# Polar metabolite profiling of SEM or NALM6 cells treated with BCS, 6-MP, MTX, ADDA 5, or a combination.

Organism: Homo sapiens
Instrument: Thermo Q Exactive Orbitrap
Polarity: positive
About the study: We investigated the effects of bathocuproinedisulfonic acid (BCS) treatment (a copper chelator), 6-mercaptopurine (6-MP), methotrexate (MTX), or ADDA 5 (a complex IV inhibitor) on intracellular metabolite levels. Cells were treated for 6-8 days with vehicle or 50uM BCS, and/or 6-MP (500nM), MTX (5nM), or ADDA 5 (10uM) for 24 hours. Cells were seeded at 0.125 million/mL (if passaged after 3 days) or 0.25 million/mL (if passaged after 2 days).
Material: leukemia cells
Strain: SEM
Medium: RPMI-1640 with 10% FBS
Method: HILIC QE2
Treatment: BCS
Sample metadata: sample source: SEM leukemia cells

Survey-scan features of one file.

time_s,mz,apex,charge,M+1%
199,498.879,4.4e5,-,-
199,942.820,2.0e5,-,-
199,140.071,1.9e5,-,-
199,221.056,1.2e5,-,-
199,443.092,1.0e5,-,-
199,932.831,9.2e4,-,-
200,303.071,3.8e5,-,-
200,204.123,3.1e5,-,-
200,283.056,2.1e5,-,-
200,414.114,1.4e5,-,-
200,228.232,1.3e5,-,-
200,500.876,1.2e5,-,-
200,108.044,1.2e5,-,-
200,193.002,1.0e5,-,-
200,160.087,1.0e5,-,-
202,484.900,3.0e5,-,-
202,470.032,2.8e5,-,-
202,594.041,2.1e5,-,-
202,196.108,1.7e5,-,-
202,217.071,1.7e5,-,-
202,284.294,1.5e5,-,-
202,199.060,1.0e5,-,-
203,120.068,6.4e5,-,-
203,311.087,3.7e5,-,-
203,912.846,3.2e5,-,-
203,184.084,2.3e5,-,-
203,147.077,1.7e5,-,-
203,294.116,1.3e5,-,-
203,97.076,1.1e5,-,-
203,161.107,9.7e4,-,-
205,185.103,2.0e5,-,-
205,444.379,1.0e5,-,-
206,343.129,4.9e5,-,-
206,222.097,3.0e5,-,-
206,159.076,2.5e5,-,-
206,257.113,2.4e5,-,-
206,269.112,2.4e5,-,-
206,472.915,1.6e5,-,-
206,284.124,1.5e5,-,-
206,226.119,1.4e5,-,-
206,378.075,1.4e5,-,-
206,228.087,1.3e5,-,-
206,448.233,1.2e5,-,-
206,169.086,9.7e4,-,-
208,142.050,1.0e6,-,-
208,910.849,9.5e5,1,33
208,329.097,5.2e5,-,-
208,157.170,3.0e5,-,-
208,289.066,2.7e5,-,-
208,474.009,2.2e5,-,-
208,894.850,2.0e5,-,-
208,218.066,1.7e5,-,-
208,900.858,1.7e5,-,-
208,271.045,1.5e5,-,-
208,374.127,1.5e5,-,-
208,241.150,1.2e5,-,-
208,168.079,1.2e5,-,-
208,354.129,1.1e5,-,-
209,186.089,6.8e5,-,-
209,111.055,5.4e5,-,-
209,548.010,4.4e5,-,-
209,100.039,3.8e5,-,-
209,211.088,3.3e5,-,-
209,881.875,2.6e5,1,45
209,318.082,2.1e5,-,-
209,235.069,1.8e5,-,-
209,913.848,1.3e5,-,-
209,211.140,1.3e5,-,-
209,136.039,1.1e5,-,-
209,522.028,1.0e5,-,-
210,288.071,1.1e6,1,23
210,120.068,8.0e5,-,-
210,193.078,6.8e5,-,-
210,214.071,6.8e5,-,-
210,905.893,5.5e5,-,-
210,164.143,2.0e5,-,-
210,523.956,2.0e5,-,-
210,362.157,1.4e5,-,-
210,175.123,1.3e5,-,-
210,167.074,1.2e5,-,-
212,134.060,3.6e5,-,-
212,907.890,2.3e5,-,-
212,502.244,1.8e5,-,-
212,192.082,1.7e5,-,-
212,599.057,1.6e5,-,-
212,537.192,1.4e5,-,-
212,273.108,1.4e5,-,-
212,328.064,1.3e5,-,-
213,306.081,1.1e6,1,17
213,126.055,6.7e5,-,-
213,144.065,4.5e5,-,-
213,113.066,3.7e5,-,-
213,245.065,1.9e5,-,-
213,121.040,1.4e5,-,-
213,662.021,1.2e5,-,-
213,254.085,1.2e5,-,-
213,187.060,1.0e5,-,-
215,906.896,1.9e5,-,-
215,191.164,1.8e5,-,-
215,532.015,1.7e5,-,-
215,278.087,1.7e5,-,-
215,354.075,1.6e5,-,-
215,328.110,1.3e5,-,-
215,549.013,1.2e5,-,-
216,124.087,1.0e6,-,-
216,279.058,9.2e5,-,-
216,323.104,4.2e5,-,-
216,278.145,1.2e5,-,-
216,97.101,1.0e5,-,-
218,468.903,3.5e5,-,-
218,156.077,2.2e5,-,-
218,157.030,1.8e5,-,-
218,190.107,1.6e5,-,-
218,268.093,1.5e5,-,-
218,287.123,1.4e5,-,-
218,329.005,1.1e5,-,-
218,138.066,9.8e4,-,-
218,139.988,9.7e4,-,-
218,199.071,9.2e4,-,-
218,97.652,8.7e4,-,-
219,269.046,8.7e5,-,-
219,114.068,6.8e5,-,-
219,202.071,5.1e5,-,-
219,115.039,4.3e5,-,-
219,235.007,3.9e5,-,-
219,442.912,3.5e5,-,-
219,268.050,2.6e5,-,-
219,572.009,2.5e5,-,-
219,207.018,1.9e5,-,-
219,128.071,1.9e5,-,-
219,84.044,1.7e5,-,-
219,251.083,1.7e5,-,-
219,385.048,1.6e5,-,-
219,422.977,1.5e5,-,-
219,381.020,1.3e5,-,-
219,82.052,1.1e5,-,-
219,393.290,1.1e5,-,-
219,85.028,9.2e4,-,-
221,359.108,1.1e6,1,14
221,165.066,5.2e5,-,-
221,341.098,4.6e5,-,-
221,382.070,3.3e5,-,-
221,685.019,2.1e5,-,-
221,270.061,1.6e5,-,-
221,395.089,1.6e5,-,-
221,139.039,1.3e5,-,-
221,280.062,1.2e5,-,-
221,272.112,1.2e5,-,-
221,158.081,1.1e5,-,-
221,161.107,9.9e4,-,-
222,127.087,9.7e5,-,-
222,113.068,4.7e5,-,-
222,234.133,3.7e5,-,-
222,150.055,3.4e5,-,-
222,876.920,2.9e5,1,52
222,182.066,1.7e5,-,-
222,109.076,1.2e5,-,-
222,97.102,1.1e5,-,-
222,163.112,1.1e5,-,-
222,255.050,1.1e5,-,-
222,156.102,9.7e4,-,-
223,846.903,7.5e5,1,41
223,260.113,5.3e5,-,-
223,229.064,2.5e5,-,-
223,247.088,1.3e5,-,-
223,116.071,1.3e5,-,-
225,262.092,6.1e5,1,14
225,308.097,1.4e5,-,-
225,99.055,1.2e5,-,-
225,128.034,1.1e5,-,-
225,770.601,1.0e5,-,-
225,522.028,1.0e5,-,-
226,186.076,1.1e6,-,-
226,199.027,3.9e5,-,-
226,196.080,2.6e5,-,-
226,164.055,1.7e5,-,-
226,369.092,1.6e5,-,-
226,181.016,1.6e5,-,-
226,328.111,1.1e5,-,-
226,331.113,1.1e5,-,-
226,444.380,8.9e4,-,-
228,449.968,8.2e5,-,-
228,123.080,1.5e5,-,-
228,201.024,1.5e5,-,-
228,194.085,1.3e5,-,-
228,126.074,1.2e5,-,-
228,506.256,1.1e5,-,-
228,403.305,1.1e5,-,-
228,163.148,1.0e5,-,-
228,158.190,9.2e4,-,-
229,480.948,3.5e5,-,-
229,325.020,2.5e5,-,-
229,848.901,2.0e5,-,-
229,364.009,1.9e5,-,-
229,337.049,1.8e5,-,-
229,127.050,1.7e5,-,-
229,228.087,1.4e5,-,-
229,341.043,1.3e5,-,-
231,162.076,9.2e5,-,-
231,257.065,5.6e5,-,-
231,234.097,3.0e5,-,-
231,160.060,1.5e5,-,-
231,268.129,1.2e5,-,-
232,196.060,6.0e5,-,-
232,399.103,1.4e5,-,-
234,255.097,6.6e5,-,-
234,242.066,2.0e5,-,-
234,481.941,1.8e5,-,-
234,278.113,1.6e5,-,-
234,116.071,1.4e5,-,-
234,275.076,9.8e4,-,-
234,241.150,9.4e4,-,-
235,359.054,7.0e5,1,14
235,446.003,6.3e5,-,-
235,257.062,5.9e5,-,-
235,153.066,4.5e5,-,-
235,258.061,2.3e5,-,-
235,445.927,1.7e5,-,-
235,283.079,1.4e5,-,-
235,450.973,1.3e5,-,-
235,294.006,1.2e5,-,-
235,167.034,1.1e5,-,-
236,230.066,7.2e5,1,11
236,306.006,5.8e5,-,-
236,446.019,3.5e5,-,-
236,179.082,1.4e5,-,-
236,240.087,1.3e5,-,-
236,226.075,1.2e5,-,-
238,154.050,5.9e5,-,-
238,138.055,3.8e5,-,-
238,246.060,3.8e5,-,-
238,181.991,1.9e5,-,-
238,140.034,1.8e5,-,-
238,190.071,1.4e5,-,-
238,212.955,1.4e5,-,-
238,536.166,1.3e5,-,-
238,755.023,9.2e4,-,-
239,252.107,5.1e5,-,-
239,428.951,4.8e5,-,-
239,121.076,4.1e5,-,-
239,111.493,2.5e5,-,-
239,257.058,2.2e5,-,-
239,447.941,1.7e5,-,-
239,312.017,1.5e5,-,-
239,224.055,1.2e5,-,-
239,214.119,1.1e5,-,-
239,123.092,9.9e4,-,-
239,90.547,9.0e4,-,-
239,173.132,8.9e4,-,-
239,108.068,8.8e4,-,-
241,270.315,1.7e5,-,-
241,168.089,1.5e5,-,-
241,327.008,1.1e5,-,-
241,239.102,1.1e5,-,-
241,89.060,9.5e4,-,-
241,450.969,9.1e4,-,-
242,95.060,6.9e5,-,-
242,258.074,5.3e5,-,-
242,455.121,1.6e5,-,-
242,99.055,1.4e5,-,-
242,320.097,1.3e5,-,-
242,290.240,1.2e5,-,-
242,369.110,9.6e4,-,-
244,270.096,4.9e5,-,-
244,184.072,4.2e5,-,-
244,843.945,3.1e5,-,-
244,155.045,3.1e5,-,-
244,150.112,3.0e5,-,-
244,81.045,1.9e5,-,-
244,206.083,1.5e5,-,-
244,216.100,1.4e5,-,-
244,361.124,1.4e5,-,-
244,256.101,1.1e5,-,-
244,185.096,1.0e5,-,-
244,241.099,9.8e4,-,-
245,259.081,1.1e6,1,16
245,139.050,9.2e5,1,9
245,233.113,2.2e5,-,-
245,258.108,1.7e5,-,-
245,362.157,1.2e5,-,-
247,449.980,3.1e5,-,-
247,86.060,3.0e5,-,-
247,260.076,2.8e5,-,-
247,180.078,1.3e5,-,-
247,419.112,1.2e5,-,-
247,90.108,9.1e4,-,-
248,187.071,3.3e5,-,-
248,421.334,2.4e5,-,-
248,124.039,1.5e5,-,-
248,286.103,1.2e5,-,-
248,869.942,1.0e5,-,-
250,315.118,2.2e5,-,-
250,72.044,1.2e5,-,-
250,303.107,1.1e5,-,-
250,298.103,1.0e5,-,-
250,818.931,1.0e5,-,-
250,184.097,9.2e4,-,-
251,151.087,9.3e5,-,-
251,215.066,5.2e5,-,-
251,449.031,1.8e5,-,-
251,265.062,1.4e5,-,-
251,169.097,1.3e5,-,-
251,342.101,1.2e5,-,-
251,90.547,9.0e4,-,-
252,268.093,2.1e5,-,-
252,119.035,1.8e5,-,-
252,413.942,1.5e5,-,-
252,446.037,1.4e5,-,-
252,90.108,1.4e5,-,-
252,173.056,1.4e5,-,-
252,844.947,1.2e5,-,-
252,350.157,1.2e5,-,-
252,446.227,1.1e5,-,-
252,814.972,9.8e4,-,-
252,326.106,9.0e4,-,-
252,193.134,8.7e4,-,-
254,112.039,3.6e5,-,-
254,164.055,1.9e5,-,-
254,144.079,1.5e5,-,-
254,146.045,1.3e5,-,-
254,721.505,1.3e5,-,-
255,446.010,8.5e5,-,-
255,157.097,6.1e5,-,-
255,257.091,5.6e5,-,-
255,137.059,5.5e5,-,-
255,124.063,3.1e5,-,-
255,450.973,1.7e5,-,-
255,199.144,1.0e5,-,-
255,378.075,9.1e4,-,-
257,285.053,2.8e5,-,-
258,117.085,1.1e6,-,-
258,303.071,5.4e5,-,-
258,487.005,1.2e5,-,-
260,257.058,2.1e5,-,-
260,540.038,1.8e5,-,-
260,167.045,1.3e5,-,-
260,251.103,9.2e4,-,-
260,137.035,9.0e4,-,-
261,217.082,4.2e5,-,-
261,143.154,1.1e5,-,-
261,194.085,9.0e4,-,-
263,241.082,7.0e5,-,-
263,414.029,4.1e5,-,-
263,74.060,2.6e5,-,-
263,90.108,1.7e5,-,-
263,290.123,1.2e5,-,-
263,445.176,1.2e5,-,-
263,166.050,1.1e5,-,-
263,243.050,1.1e5,-,-
263,247.088,1.1e5,-,-
263,237.087,1.1e5,-,-
263,536.166,1.0e5,-,-
264,286.092,4.9e5,-,-
264,281.099,4.3e5,-,-
264,327.118,3.0e5,-,-
264,201.051,2.0e5,-,-
264,869.942,1.3e5,-,-
264,123.080,1.1e5,-,-
264,317.097,9.0e4,-,-
265,199.071,3.6e5,-,-
265,176.092,1.9e5,-,-
265,260.096,1.9e5,-,-
265,272.076,1.6e5,-,-
265,273.108,1.5e5,-,-
265,175.148,1.1e5,-,-
267,156.066,8.8e5,-,-
267,133.076,6.3e5,-,-
267,238.082,2.0e5,-,-
267,90.547,1.8e5,-,-
267,355.005,1.5e5,-,-
267,151.097,1.5e5,-,-
267,152.090,1.2e5,-,-
267,191.066,1.2e5,-,-
267,350.156,1.2e5,-,-
267,90.217,9.9e4,-,-
267,267.083,9.4e4,-,-
267,123.092,9.0e4,-,-
268,129.105,8.4e5,-,-
268,128.034,2.3e5,-,-
268,242.085,1.5e5,-,-
268,335.006,1.2e5,-,-
268,178.072,1.1e5,-,-
268,211.169,8.8e4,-,-
268,130.086,8.7e4,-,-
270,384.037,1.0e5,-,-
270,140.034,1.0e5,-,-
270,372.038,1.0e5,-,-
270,354.336,9.9e4,-,-
271,241.155,4.2e5,-,-
271,413.960,1.7e5,-,-
273,491.982,3.6e5,-,-
273,226.071,1.8e5,-,-
273,329.004,9.4e4,-,-
273,797.622,9.3e4,-,-
273,163.075,8.7e4,-,-
274,245.113,4.6e5,-,-
274,118.088,3.2e5,-,-
274,129.066,3.0e5,-,-
274,398.976,2.2e5,-,-
274,203.055,1.7e5,-,-
